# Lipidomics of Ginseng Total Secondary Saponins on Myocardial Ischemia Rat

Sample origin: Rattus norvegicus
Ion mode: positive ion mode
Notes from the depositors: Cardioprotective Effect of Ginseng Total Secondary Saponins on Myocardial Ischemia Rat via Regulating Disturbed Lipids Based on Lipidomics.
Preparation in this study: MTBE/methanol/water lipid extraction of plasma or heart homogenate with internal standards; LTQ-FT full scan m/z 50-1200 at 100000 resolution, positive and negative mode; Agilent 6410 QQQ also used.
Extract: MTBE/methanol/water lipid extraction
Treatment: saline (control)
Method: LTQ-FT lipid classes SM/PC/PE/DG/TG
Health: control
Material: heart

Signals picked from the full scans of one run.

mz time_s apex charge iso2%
425.215 509 1.5e4 - -
696.538 509 4.6e3 - -
442.293 510 1.0e5 1 -
425.266 510 6.4e4 1 -
849.525 510 2.7e4 - -
407.256 510 2.1e4 - -
447.248 510 2.0e4 - -
827.439 510 1.3e4 - -
793.599 510 3.6e3 - -
954.582 512 1.7e4 1 -
510.355 516 6.3e4 1 -
440.373 516 2.5e4 1 -
404.236 520 2.8e3 - -
704.265 521 2.0e4 1 -
696.538 521 6.6e3 - -
712.194 522 2.0e4 - -
644.207 523 3.3e4 1 -
814.577 523 3.0e4 1 12
701.493 523 2.7e4 1 -
712.245 523 2.1e4 1 -
506.324 523 1.5e4 - -
927.661 523 5.5e3 - -
420.259 523 3.1e3 - -
468.308 527 6.9e4 1 -
451.282 527 3.6e4 1 -
473.264 527 2.5e4 - -
495.246 527 6.3e3 - -
433.271 527 5.6e3 - -
466.329 527 3.2e3 - -
466.389 528 7.0e3 - -
901.556 528 6.0e3 - -
502.293 530 3.5e3 - -
679.511 531 2.3e4 - -
618.361 532 6.5e4 1 -
601.334 532 4.2e4 1 -
623.316 532 2.5e4 1 -
583.324 532 1.7e4 - -
645.298 532 4.5e3 - -
518.324 533 1.4e4 - -
428.373 533 1.3e4 - -
793.598 533 6.5e3 - -
526.314 536 3.9e4 1 -
548.296 536 7.5e3 - -
792.595 539 1.2e4 - -
538.387 539 1.1e4 - -
504.306 540 2.1e4 - -
440.373 540 7.5e3 - -
680.515 540 7.2e3 - -
809.622 540 7.1e3 - -
526.289 540 3.3e3 - -
482.324 541 1.2e5 - -
963.640 541 7.8e3 - -
532.340 545 5.4e3 - -
550.368 545 4.6e3 - -
524.371 546 2.4e6 1 2
546.353 546 1.4e5 1 -
1047.735 546 1.4e5 1 16
524.259 548 6.6e3 - -
1005.688 550 6.3e4 1 -
524.349 550 5.2e3 - -
963.641 552 2.5e5 1 17
483.327 552 2.0e5 1 -
482.313 552 2.2e4 - -
482.324 555 8.9e5 - -
504.306 555 7.1e4 1 -
985.623 555 2.1e4 - -
482.282 557 3.8e3 - -
442.389 560 3.0e4 - -
550.387 560 1.8e4 - -
509.264 561 1.4e4 - -
644.207 561 7.3e3 - -
701.493 562 3.2e4 1 -
814.577 562 3.0e4 1 -
456.308 562 1.0e4 - -
485.264 562 9.3e3 - -
496.340 562 6.6e3 - -
558.355 562 6.2e3 - -
480.308 562 6.1e3 - -
425.215 562 5.7e3 - -
508.340 563 1.9e4 - -
463.282 563 4.9e3 - -
468.405 566 1.2e4 - -
905.588 570 9.2e4 1 17
927.569 570 3.7e4 1 -
435.287 570 2.3e4 - -
470.324 571 2.1e5 1 -
453.297 571 1.3e5 1 -
922.614 571 3.8e4 1 -
436.290 573 6.6e3 - -
475.279 574 4.1e4 1 -
686.573 575 2.4e4 1 -
691.528 575 8.9e3 - -
497.262 575 6.2e3 - -
538.387 576 3.3e4 1 -
792.595 576 1.4e4 - -
644.208 576 7.8e3 - -
603.269 576 3.4e3 - -
404.236 576 2.8e3 - -
494.420 580 7.4e3 - -
816.584 580 3.3e3 - -
905.680 580 2.7e3 - -
496.340 581 2.0e4 1 -
928.666 581 2.7e3 - -
704.265 586 4.5e3 1 -
526.293 586 2.8e3 - -
743.559 587 1.1e4 1 -
456.405 587 4.1e3 - -
738.604 588 2.3e4 - -
809.622 588 8.0e3 1 -
474.360 588 3.0e3 - -
461.264 589 1.2e4 1 -
696.537 589 6.3e3 - -
899.539 589 5.3e3 - -
825.542 589 4.2e3 - -
439.282 591 9.5e3 - -
591.296 591 6.0e3 - -
484.340 592 3.3e3 - -
712.245 600 4.6e3 - -
487.279 600 4.5e3 - -
465.297 600 3.7e3 - -
439.133 601 8.7e3 - -
654.331 602 1.4e4 1 -
552.402 602 8.7e3 1 -
470.420 606 1.3e4 1 -
510.355 608 1.1e4 - -
496.436 611 6.7e3 1 -
927.661 625 1.3e4 1 -
701.493 626 8.2e4 1 7
814.577 626 7.9e4 1 12
792.595 626 1.6e4 - -
566.418 626 1.2e4 - -
603.269 626 5.7e3 - -
524.371 627 6.9e3 - -
588.409 628 4.6e3 - -
717.467 629 7.1e3 - -
712.244 632 3.3e3 - -
484.436 634 8.2e3 - -
738.387 635 9.2e3 - -
489.284 635 3.2e3 - -
717.457 636 7.3e4 1 9
468.316 636 1.9e4 - -
449.303 636 1.9e4 - -
644.208 636 5.5e3 - -
846.584 636 5.4e3 - -
467.313 638 8.2e4 1 -
489.295 638 6.0e4 1 -
484.340 638 4.1e4 1 -
505.269 638 1.1e4 - -
535.351 638 1.0e4 - -
955.601 638 7.5e3 - -
403.233 639 2.7e4 1 -
510.451 639 7.6e3 - -
850.535 642 3.0e3 - -
413.266 645 4.6e3 - -
717.467 646 4.1e3 - -
498.452 648 1.3e4 - -
425.215 648 1.0e4 - -
545.402 650 6.7e3 - -
463.318 651 1.0e4 - -
524.467 651 9.5e3 - -
441.188 651 4.5e3 - -
442.389 652 3.0e4 1 -
447.344 652 1.6e4 - -
590.237 652 3.5e3 - -
816.585 656 6.2e3 - -
927.661 657 8.6e3 - -
947.502 660 2.2e4 1 -
696.537 660 1.3e4 1 -
942.546 661 1.6e5 1 13
925.520 661 8.2e4 1 16
809.622 661 1.4e4 1 -
793.599 661 1.2e4 - -
477.394 661 1.0e4 - -
495.405 661 9.5e3 - -
907.509 661 8.1e3 - -
819.517 662 1.9e4 1 -
943.506 663 3.3e3 - -
803.543 665 1.1e5 1 17
798.587 665 8.7e4 1 13
675.676 666 4.1e4 1 -
429.240 666 4.0e4 1 -
454.293 666 2.3e4 1 -
728.619 666 5.3e3 - -
413.266 667 6.5e4 1 -
447.345 667 4.2e3 - -
803.511 667 2.8e3 - -
404.236 667 6.0e3 - -
512.467 668 1.9e4 1 -
874.616 669 6.6e3 - -
644.208 671 3.8e3 - -
717.467 673 5.2e3 - -
463.378 674 5.1e4 1 -
485.360 675 8.4e3 - -
403.233 676 3.5e4 - -
590.237 676 5.8e3 - -
588.410 676 5.1e3 - -
927.536 677 9.0e3 - -
425.215 677 8.7e3 - -
945.567 677 4.9e3 - -
526.483 680 1.2e4 - -
880.510 680 9.7e3 - -
772.548 681 9.6e3 - -
473.318 683 2.2e4 - -
490.345 683 1.8e4 - -
476.329 685 2.2e4 - -
930.525 685 8.6e3 - -
814.577 686 5.8e4 1 -
854.567 686 9.1e3 - -
925.520 687 8.6e4 1 14
947.501 687 1.7e4 - -
942.546 688 2.0e5 1 14
679.511 688 8.8e4 1 -
792.596 688 5.0e4 1 -
809.622 688 3.3e4 1 -
696.537 688 2.8e4 1 -
927.661 688 1.4e4 1 -
856.509 689 1.1e4 - -
702.505 692 6.0e3 - -
883.528 693 1.9e5 - -
882.489 693 1.2e4 - -
865.498 695 2.1e5 1 15
801.552 695 3.5e4 1 -
772.547 695 1.1e4 - -
882.525 697 4.4e5 - -
884.531 697 5.7e4 1 -
441.262 697 9.9e3 - -
812.578 697 9.0e3 - -
679.511 703 7.2e4 1 -
792.595 703 4.8e4 1 -
828.554 703 3.1e4 - -
814.577 704 6.0e4 1 -
701.493 704 5.4e4 1 -
824.579 704 3.8e4 - -
878.569 705 1.1e5 1 -
675.543 705 5.3e4 - -
599.503 705 2.7e4 - -
927.660 705 1.7e4 - -
772.548 705 1.6e4 - -
804.553 706 5.0e5 1 13
865.498 706 2.7e5 1 16
887.480 706 1.9e5 1 -
754.537 706 5.8e4 - -
884.532 706 3.2e4 - -
778.538 707 1.1e5 1 -
800.580 707 5.3e4 1 -
826.535 707 3.7e4 - -
701.559 708 4.0e5 1 11
780.553 708 2.7e5 1 15
802.536 708 2.4e4 - -
836.579 709 3.3e4 1 -
854.569 711 4.0e5 1 15
719.514 711 3.1e4 - -
788.579 711 2.5e4 - -
721.511 711 1.8e4 - -
812.580 712 1.8e4 - -
754.537 715 5.2e4 1 -
830.568 716 9.2e5 1 14
852.551 716 3.2e4 1 -
415.284 716 2.7e4 - -
884.541 716 2.2e4 - -
792.595 717 2.4e4 1 -
680.515 717 2.3e4 - -
809.622 717 1.4e4 - -
867.515 717 1.0e4 - -
730.537 718 3.9e4 - -
689.558 718 1.6e4 - -
792.553 719 2.3e4 1 -
780.553 720 2.7e5 1 9
788.522 721 2.2e5 1 15
756.553 721 9.8e4 1 -
896.541 721 2.0e4 - -
788.543 721 4.4e4 1 -
832.585 721 3.6e4 - -
806.568 722 1.7e6 1 11
403.284 722 5.2e4 2 -
828.550 722 3.3e4 - -
782.568 727 2.0e6 1 9
768.553 727 6.4e4 1 -
804.551 727 3.8e4 - -
806.518 727 1.2e4 - -
744.553 729 3.2e4 1 -
807.609 730 7.7e3 - -
806.631 731 9.8e3 - -
703.574 732 4.3e5 1 10
832.584 733 1.9e5 1 16
740.522 733 1.7e5 1 -
706.537 733 4.3e4 - -
764.521 735 2.6e5 1 12
729.590 735 4.9e4 - -
732.554 736 5.7e4 - -
782.568 739 2.4e6 1 10
758.568 742 1.8e6 1 10
808.584 743 4.7e5 1 13
904.591 743 6.9e4 - -
784.584 746 1.0e6 1 12
740.521 746 9.3e4 1 -
767.562 747 1.1e5 1 -
749.532 747 5.7e4 - -
716.521 748 8.3e4 1 -
766.536 748 4.9e4 1 -
746.569 748 3.3e4 1 -
796.584 749 2.0e5 1 -
766.558 750 3.1e5 - -
834.599 751 1.3e6 1 15
742.537 751 8.5e4 - -
768.589 751 6.0e4 - -
417.300 751 3.9e4 - -
772.584 753 1.6e5 1 -
577.519 753 6.3e4 - -
750.535 753 3.5e4 - -
794.605 753 2.6e4 - -
734.568 754 7.6e5 1 10
731.605 754 2.0e5 1 -
760.584 757 8.0e5 1 11
836.616 757 8.6e4 1 -
810.599 760 2.1e6 1 14
792.552 760 2.1e5 1 12
405.300 760 6.0e4 - -
786.599 764 2.6e6 1 12
786.537 766 1.8e4 - -
634.540 767 2.9e5 1 -
836.616 768 7.1e4 1 -
768.553 769 3.8e5 1 9
812.616 769 3.3e5 1 15
718.537 770 5.4e5 1 10
824.615 770 1.6e5 1 -
774.600 770 6.1e4 - -
744.553 772 3.7e5 1 11
720.589 772 3.8e4 - -
838.631 773 2.2e5 1 -
800.615 773 1.9e5 1 -
746.605 773 1.1e5 - -
794.568 773 5.6e4 - -
782.568 773 3.9e4 1 -
814.575 773 1.3e4 - -
762.600 775 2.7e5 1 -
796.584 777 5.6e4 - -
789.650 777 1.2e4 - -
788.615 778 2.2e6 1 11
759.637 780 4.9e5 1 10
788.690 780 7.0e3 - -
814.631 781 2.6e5 1 14
785.652 781 2.5e5 1 9
811.668 781 1.7e5 1 -
788.668 781 2.1e4 - -
566.550 782 4.3e4 - -
610.540 782 2.7e4 - -
548.540 782 1.8e4 - -
636.556 783 1.2e5 1 -
785.590 783 6.0e3 - -
657.485 784 2.4e4 - -
776.616 784 1.3e4 - -
746.568 784 1.5e5 1 -
686.571 785 4.1e4 1 -
592.566 785 2.7e4 - -
802.631 788 6.6e4 1 -
680.479 789 7.6e5 1 9
773.652 789 3.5e5 1 -
663.453 789 3.0e5 1 -
679.511 789 5.5e4 - -
748.621 789 3.9e4 - -
638.571 789 3.3e4 - -
758.568 789 2.7e4 - -
723.509 790 4.1e4 - -
799.668 791 1.6e5 1 -
662.571 795 7.6e5 1 11
667.526 795 6.9e4 1 -
683.501 795 5.6e4 1 -
790.631 795 4.1e4 - -
645.544 795 3.2e4 - -
816.647 796 4.7e4 1 -
612.556 797 3.6e5 1 -
617.511 797 6.4e4 - -
622.613 797 5.1e4 - -
633.485 797 3.8e4 - -
577.519 798 1.8e4 - -
758.568 798 1.3e4 - -
787.668 799 6.5e5 1 10
813.683 799 3.2e5 1 13
638.571 799 1.9e5 1 -
664.587 799 2.0e4 - -
594.582 802 5.1e4 - -
646.613 804 2.6e4 1 -
620.597 805 4.7e4 1 -
960.734 805 1.5e4 1 -
783.572 807 9.2e3 - -
761.586 809 7.4e3 - -
701.511 809 7.2e3 - -
801.683 810 3.1e5 1 14
680.582 810 3.5e4 1 -
823.666 811 2.1e4 1 -
827.700 811 1.7e4 1 -
706.597 811 1.5e4 - -
620.561 812 2.7e4 - -
765.521 813 1.8e4 - -
650.644 813 1.2e4 - -
744.592 815 1.2e5 1 -
634.613 815 2.6e4 - -
727.565 815 1.9e4 1 -
749.547 815 1.3e4 - -
